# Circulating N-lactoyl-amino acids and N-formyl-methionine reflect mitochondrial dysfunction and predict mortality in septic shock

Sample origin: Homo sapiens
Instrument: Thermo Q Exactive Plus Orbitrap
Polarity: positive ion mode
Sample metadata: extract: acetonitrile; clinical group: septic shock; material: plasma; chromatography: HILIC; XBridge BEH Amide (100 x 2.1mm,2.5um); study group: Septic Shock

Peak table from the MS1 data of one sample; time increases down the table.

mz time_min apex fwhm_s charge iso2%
674.456 6.23 1.0e6 16 - -
551.451 6.23 8.6e5 17 - -
814.500 6.23 8.5e5 8 - -
978.004 6.23 6.9e5 6 - -
486.489 6.23 6.4e5 9 - -
855.502 6.23 5.6e5 9 2 -
809.942 6.23 5.4e5 18 - -
272.006 6.23 4.8e5 10 - -
949.486 6.23 4.4e5 8 2 -
791.898 6.23 4.1e5 16 - -
937.504 6.23 3.6e5 10 - -
664.997 6.23 2.7e5 8 - -
551.952 6.23 2.7e5 11 - -
269.987 6.23 2.4e5 21 - -
442.950 6.23 1.7e5 10 - -
270.977 6.25 1.3e6 37 - -
896.002 6.25 1.2e6 9 2 -
763.021 6.25 1.0e6 8 - -
867.483 6.25 1.0e6 3 2 -
592.452 6.25 9.3e5 13 - -
294.964 6.25 9.2e5 36 - -
376.967 6.25 7.7e5 34 - -
879.462 6.25 7.4e5 8 - -
838.462 6.25 7.2e5 9 - -
843.520 6.25 6.7e5 8 - -
622.977 6.25 6.5e5 15 - -
884.021 6.25 6.4e5 13 - -
78.107 6.25 6.4e5 15 - -
84.556 6.25 6.2e5 8 - -
989.984 6.25 6.2e5 9 - -
704.980 6.25 5.2e5 10 - -
920.465 6.25 5.0e5 9 - -
727.437 6.25 5.0e5 23 2 -
292.943 6.25 4.8e5 22 - -
684.925 6.25 4.7e5 9 - -
868.957 6.25 4.6e5 13 - -
226.976 6.25 4.5e5 36 - -
87.218 6.25 4.4e5 6 - -
950.963 6.25 4.0e5 13 - -
444.985 6.25 3.4e5 9 - -
93.667 6.25 3.2e5 6 - -
546.956 6.25 3.1e5 11 - -
434.985 6.25 3.0e5 33 - -
308.990 6.25 2.8e5 8 - -
510.951 6.25 2.8e5 17 - -
990.488 6.25 2.7e5 7 - -
96.329 6.25 2.3e5 6 - -
600.019 6.25 2.2e5 6 - -
870.937 6.25 2.2e5 13 - -
697.915 6.26 9.3e5 18 - -
333.956 6.26 3.8e5 21 - -
469.936 6.26 2.0e5 14 - -
438.916 6.28 1.1e6 5 - -
504.888 6.28 7.9e5 9 - -
422.885 6.28 7.5e5 6 - -
356.913 6.28 6.7e5 7 - -
296.918 6.28 4.0e5 3 - -
340.882 6.28 3.8e5 3 - -
545.019 6.30 5.0e5 3 - -
503.009 6.30 4.9e5 6 1 -
568.981 6.30 3.6e5 6 - -
146.118 6.30 3.5e5 12 - -
209.073 6.30 1.4e5 8 - -
463.016 6.32 1.2e6 5 1 -
102.091 6.32 1.0e6 25 1 -
717.055 6.32 1.0e6 5 1 30
441.034 6.32 9.0e5 6 1 -
486.977 6.32 8.4e5 7 - -
86.096 6.32 6.1e5 26 - -
152.032 6.32 5.9e5 6 - -
548.978 6.32 3.1e5 6 - -
185.032 6.32 3.0e5 6 - -
148.060 6.32 2.8e5 8 - -
244.079 6.32 2.7e5 5 - -
200.176 6.32 2.4e5 5 - -
779.029 6.32 2.2e5 5 - -
143.118 6.32 1.6e5 6 - -
844.999 6.32 1.3e5 5 - -
231.066 6.32 1.2e5 5 - -
113.071 6.32 1.1e5 22 - -
258.110 6.32 1.1e5 5 - -
229.050 6.32 1.0e5 5 - -
367.110 6.32 9.5e4 3 - -
161.129 6.32 7.9e4 22 - -
654.998 6.32 6.3e4 5 - -
265.116 6.32 6.1e4 17 - -
93.022 6.32 4.2e4 21 - -
739.037 6.34 5.9e5 5 1 41
133.061 6.34 3.4e5 9 - -
165.051 6.34 2.8e5 7 - -
353.023 6.34 2.8e5 5 - -
331.111 6.34 2.6e5 5 - -
375.005 6.34 2.5e5 5 - -
260.074 6.34 2.5e5 5 - -
159.113 6.34 2.4e5 7 - -
189.087 6.34 2.3e5 4 - -
288.119 6.34 2.3e5 6 - -
162.076 6.34 2.2e5 6 - -
222.079 6.34 2.1e5 5 - -
156.071 6.34 1.9e5 21 - -
109.060 6.34 1.9e5 19 - -
263.056 6.34 1.6e5 5 - -
781.028 6.34 1.6e5 5 - -
227.064 6.34 1.5e5 6 - -
78.765 6.34 1.5e5 5 - -
261.077 6.34 1.5e5 5 - -
78.956 6.34 1.4e5 14 - -
289.071 6.34 1.4e5 6 - -
187.071 6.34 1.4e5 5 - -
285.069 6.34 1.4e5 4 - -
367.991 6.34 1.3e5 6 - -
259.061 6.34 1.3e5 5 - -
288.087 6.34 1.0e5 17 - -
256.300 6.34 9.3e4 22 - -
330.098 6.34 8.0e4 6 - -
144.065 6.34 7.9e4 7 - -
112.087 6.34 7.6e4 22 - -
161.137 6.34 7.5e4 11 - -
87.055 6.34 7.4e4 21 - -
139.048 6.34 7.3e4 7 - -
261.108 6.34 6.5e4 6 - -
372.995 6.34 6.2e4 7 - -
696.989 6.34 6.1e4 5 - -
389.973 6.34 5.8e4 6 - -
376.142 6.36 1.2e6 5 - -
83.060 6.36 2.8e5 62 - -
379.149 6.36 2.6e5 5 - -
249.119 6.36 1.5e5 5 - -
318.129 6.36 1.4e5 6 - -
716.941 6.36 9.0e4 7 - -
263.087 6.36 8.8e4 7 - -
82.052 6.36 8.1e4 22 - -
375.139 6.36 6.4e4 6 - -
168.096 6.36 6.0e4 21 - -
89.071 6.36 5.1e4 21 - -
393.119 6.38 1.2e6 16 - -
157.074 6.38 3.4e5 14 - -
359.124 6.38 2.0e5 16 1 -
95.060 6.38 1.5e5 21 - -
93.045 6.38 1.1e5 14 - -
480.186 6.38 1.0e5 5 - -
535.073 6.38 7.7e4 8 - -
486.839 6.38 4.5e4 11 - -
111.068 6.38 4.4e4 17 - -
162.112 6.40 7.7e5 24 - -
340.882 6.40 2.8e5 11 - -
263.124 6.40 1.9e5 10 - -
402.882 6.40 1.8e5 14 - -
180.898 6.40 1.8e5 4 - -
158.916 6.40 1.6e5 4 - -
424.864 6.40 1.2e5 7 - -
380.900 6.40 1.1e5 13 - -
486.865 6.40 9.9e4 7 - -
81.045 6.40 8.8e4 23 - -
462.878 6.40 6.4e4 7 - -
438.916 6.40 5.2e4 7 - -
552.810 6.40 4.7e4 7 - -
462.903 6.40 4.6e4 5 - -
654.829 6.40 4.5e4 7 - -
504.888 6.40 4.2e4 7 - -
205.082 6.42 2.7e5 7 - -
135.096 6.42 7.4e4 16 - -
171.169 6.44 6.7e5 24 1 -
257.074 6.44 3.6e5 7 - -
279.056 6.44 1.7e5 7 - -
156.072 6.44 1.3e5 14 - -
257.062 6.44 1.1e5 6 - -
204.123 6.44 1.1e5 23 - -
250.892 6.44 9.1e4 10 - -
301.038 6.44 7.9e4 6 - -
119.086 6.44 5.8e4 22 - -
279.044 6.44 4.9e4 6 - -
194.033 6.46 2.8e5 21 - -
111.055 6.46 2.5e5 21 - -
371.187 6.46 1.8e5 10 - -
484.158 6.46 1.7e5 7 1 -
392.116 6.46 1.5e5 11 - -
337.153 6.46 1.4e5 7 - -
191.066 6.46 1.4e5 6 - -
399.128 6.46 1.3e5 10 - -
349.110 6.46 1.0e5 5 - -
506.140 6.46 8.1e4 5 - -
163.116 6.46 7.5e4 19 - -
288.004 6.46 5.9e4 11 - -
184.920 6.46 5.5e4 17 - -
214.090 6.46 5.5e4 18 - -
570.846 6.46 5.0e4 7 - -
213.048 6.46 4.7e4 5 - -
89.042 6.46 4.3e4 9 - -
245.113 6.46 4.1e4 5 - -
124.087 6.48 3.1e5 72 - -
147.113 6.48 2.4e5 23 - -
175.119 6.48 1.0e5 11 - -
84.081 6.48 9.7e4 21 - -
127.123 6.48 6.5e4 11 - -
153.159 6.48 6.2e4 21 - -
144.102 6.48 4.3e4 17 - -
346.020 6.50 6.1e5 6 1 -
365.203 6.50 3.0e5 6 - -
368.002 6.50 1.9e5 5 - -
145.097 6.50 1.4e5 7 - -
371.223 6.50 1.2e5 6 - -
320.083 6.50 1.0e5 5 - -
342.017 6.50 7.6e4 4 - -
389.984 6.50 7.0e4 4 - -
298.101 6.52 3.2e5 6 - -
320.035 6.52 1.7e5 9 - -
298.053 6.54 7.1e5 9 1 11
183.965 6.54 4.3e5 6 - -
144.934 6.54 2.2e5 6 - -
330.599 6.54 2.1e5 7 2 -
205.118 6.54 2.0e5 24 - -
238.092 6.54 1.5e5 6 - -
213.087 6.54 1.5e5 5 - -
413.035 6.54 1.4e5 5 - -
171.076 6.54 1.4e5 6 - -
286.103 6.54 1.1e5 5 - -
123.055 6.54 1.1e5 11 - -
253.080 6.54 6.9e4 5 - -
194.102 6.54 5.3e4 10 - -
322.826 6.54 5.0e4 6 - -
375.188 6.54 4.7e4 5 - -
284.870 6.56 7.4e5 6 - -
191.103 6.56 6.5e5 12 1 -
116.071 6.56 6.4e5 16 1 6
382.837 6.56 6.4e5 5 - -
241.070 6.56 6.0e5 10 2 -
306.852 6.56 4.1e5 7 - -
160.060 6.56 3.9e5 4 - -
75.055 6.56 3.8e5 17 - -
137.983 6.56 3.5e5 5 - -
404.819 6.56 3.2e5 5 - -
157.061 6.56 3.0e5 22 - -
132.066 6.56 2.9e5 5 - -
502.787 6.56 2.7e5 5 - -
435.017 6.56 2.6e5 5 1 -
317.056 6.56 2.4e5 22 - -
101.071 6.56 2.3e5 72 - -
194.118 6.56 2.3e5 19 - -
189.087 6.56 2.2e5 6 - -
524.769 6.56 1.9e5 5 - -
240.906 6.56 1.9e5 5 - -
106.050 6.56 1.8e5 12 - -
426.801 6.56 1.8e5 5 - -
456.998 6.56 1.7e5 7 1 -
264.884 6.56 1.7e5 5 - -
257.933 6.56 1.7e5 5 - -
132.077 6.56 1.5e5 20 - -
231.098 6.56 1.4e5 5 - -
108.056 6.56 1.4e5 21 - -
180.894 6.56 1.3e5 9 - -
70.065 6.56 1.2e5 6 - -
278.862 6.56 1.1e5 5 - -
166.916 6.56 1.1e5 7 - -
285.119 6.56 1.1e5 6 - -
448.783 6.56 1.1e5 6 - -
158.913 6.56 1.1e5 5 - -
546.750 6.56 1.0e5 5 - -
97.040 6.56 9.9e4 21 - -
309.129 6.56 9.2e4 5 - -
478.980 6.56 9.2e4 9 1 -
363.224 6.56 8.2e4 6 - -
148.074 6.56 7.2e4 6 - -
324.149 6.56 6.8e4 9 - -
568.733 6.56 6.7e4 5 - -
348.070 6.56 6.7e4 16 - -
134.118 6.56 6.3e4 20 - -
230.116 6.56 6.1e4 5 - -
96.044 6.56 6.0e4 16 - -
115.050 6.56 5.8e4 18 - -
314.147 6.56 5.8e4 19 - -
286.866 6.56 5.7e4 5 - -
292.103 6.56 5.7e4 5 - -
576.948 6.56 5.6e4 5 - -
300.844 6.56 5.5e4 5 - -
144.066 6.56 5.5e4 7 - -
89.035 6.56 5.4e4 9 - -
590.713 6.56 5.3e4 5 - -
100.039 6.56 5.3e4 22 - -
152.071 6.56 5.1e4 17 - -
192.050 6.56 4.6e4 16 - -
182.081 6.56 4.6e4 20 - -
408.180 6.56 4.6e4 6 - -
243.134 6.56 4.3e4 9 - -
172.097 6.56 4.3e4 18 - -
143.118 6.58 1.1e6 9 1 -
204.913 6.58 4.4e5 9 - -
246.924 6.58 3.0e5 9 - -
144.982 6.58 1.8e5 14 - -
286.140 6.58 1.6e5 9 - -
125.071 6.58 1.4e5 21 - -
346.844 6.58 1.3e5 6 - -
388.855 6.58 9.8e4 6 - -
136.062 6.58 8.3e4 18 - -
412.816 6.58 7.6e4 6 - -
99.067 6.58 7.0e4 18 - -
244.129 6.58 6.2e4 7 - -
126.066 6.58 5.3e4 17 - -
149.056 6.58 4.5e4 10 - -
122.081 6.61 8.7e5 16 - -
180.088 6.61 4.6e5 6 - -
270.885 6.61 2.0e5 9 - -
286.916 6.61 1.8e5 9 - -
310.877 6.61 1.3e5 9 - -
352.888 6.61 8.3e4 9 - -
376.849 6.61 7.2e4 9 - -
375.098 6.61 6.2e4 18 - -
500.962 6.61 5.8e4 7 - -
328.927 6.61 5.8e4 9 - -
522.944 6.61 5.2e4 9 - -
368.919 6.61 4.7e4 9 - -
392.880 6.61 4.2e4 9 - -
234.918 6.63 3.5e5 5 - -
274.910 6.63 1.7e5 4 - -
102.054 6.67 9.2e5 5 - -
127.050 6.67 1.9e5 13 - -
129.066 6.69 1.1e6 8 1 -
292.927 6.69 1.1e6 6 - -
143.082 6.69 6.6e5 8 - -
349.017 6.69 5.6e5 20 - -
88.039 6.69 5.2e5 4 - -
75.947 6.69 5.0e5 9 - -
78.768 6.69 4.5e5 12 - -
351.013 6.69 2.9e5 12 - -
124.037 6.69 2.1e5 6 - -
158.092 6.69 1.3e5 9 - -
203.103 6.69 1.1e5 4 - -
114.055 6.71 1.2e6 6 - -
86.060 6.71 7.3e5 5 - -
295.851 6.71 6.4e5 8 - -
293.435 6.71 2.9e5 6 - -
134.045 6.71 2.6e5 9 - -
176.055 6.71 2.6e5 7 - -
85.076 6.71 2.0e5 8 - -
217.082 6.71 1.7e5 10 - -
86.058 6.71 9.9e4 8 - -
166.026 6.72 1.2e6 5 - -
645.118 6.72 1.1e6 10 1 -
371.075 6.72 1.1e6 7 - -
665.075 6.72 1.1e6 6 - -
73.273 6.72 1.1e6 7 - -
175.031 6.72 1.0e6 5 - -
349.055 6.72 1.0e6 6 - -
661.583 6.72 9.6e5 3 - -
627.128 6.72 6.5e5 5 - -
498.060 6.72 6.4e5 5 - -
146.044 6.72 5.9e5 5 - -
339.035 6.72 5.4e5 6 - -
77.800 6.72 4.8e5 6 - -
328.081 6.72 4.6e5 6 - -
82.759 6.72 4.5e5 6 - -
429.012 6.72 3.7e5 7 - -
73.524 6.72 2.8e5 6 - -
292.737 6.72 2.7e5 7 - -
676.047 6.72 2.6e5 6 - -
75.945 6.72 2.2e5 7 - -
73.399 6.72 2.2e5 6 - -
293.456 6.72 2.1e5 7 - -
77.799 6.72 2.0e5 6 - -
273.192 6.72 1.5e5 12 - -
101.047 6.72 1.3e5 7 - -
507.055 6.74 8.0e5 5 - -
390.082 6.74 5.6e5 5 - -
307.114 6.74 3.7e5 8 - -
376.064 6.74 2.9e5 5 - -
507.556 6.74 2.2e5 5 - -
683.064 6.76 5.7e5 8 - -
369.001 6.76 2.9e5 8 - -
99.055 6.76 2.1e5 105 - -
181.028 6.76 1.7e5 9 - -
140.002 6.76 1.4e5 8 - -
80.727 6.76 1.1e5 5 - -
315.271 6.78 2.6e5 12 - -
205.082 6.78 2.1e5 13 - -
975.153 6.78 1.6e5 12 - -
344.014 6.78 1.3e5 19 - -
99.092 6.78 6.0e4 6 - -
315.095 6.80 8.0e5 13 - -
315.055 6.80 5.7e5 7 - -
393.057 6.80 3.9e5 8 - -
75.055 6.80 2.9e5 5 - -
462.176 6.80 2.8e5 15 - -
315.044 6.80 2.5e5 6 - -
315.050 6.80 2.5e5 12 - -
298.052 6.80 1.6e5 30 - -
315.121 6.80 1.5e5 7 - -
203.139 6.80 1.5e5 16 - -
243.134 6.80 9.3e4 40 - -
302.020 6.80 8.4e4 18 - -
318.129 6.80 7.3e4 5 - -
312.156 6.80 6.5e4 9 - -
79.019 6.80 5.3e4 7 - -
310.132 6.80 4.7e4 22 - -
337.143 6.82 2.2e5 20 - -
667.099 6.82 2.1e5 17 - -
629.153 6.82 1.7e5 14 - -
309.093 6.82 8.8e4 5 - -
937.207 6.82 7.5e4 6 - -
337.050 6.82 6.4e4 23 - -
250.111 6.82 5.4e4 17 - -
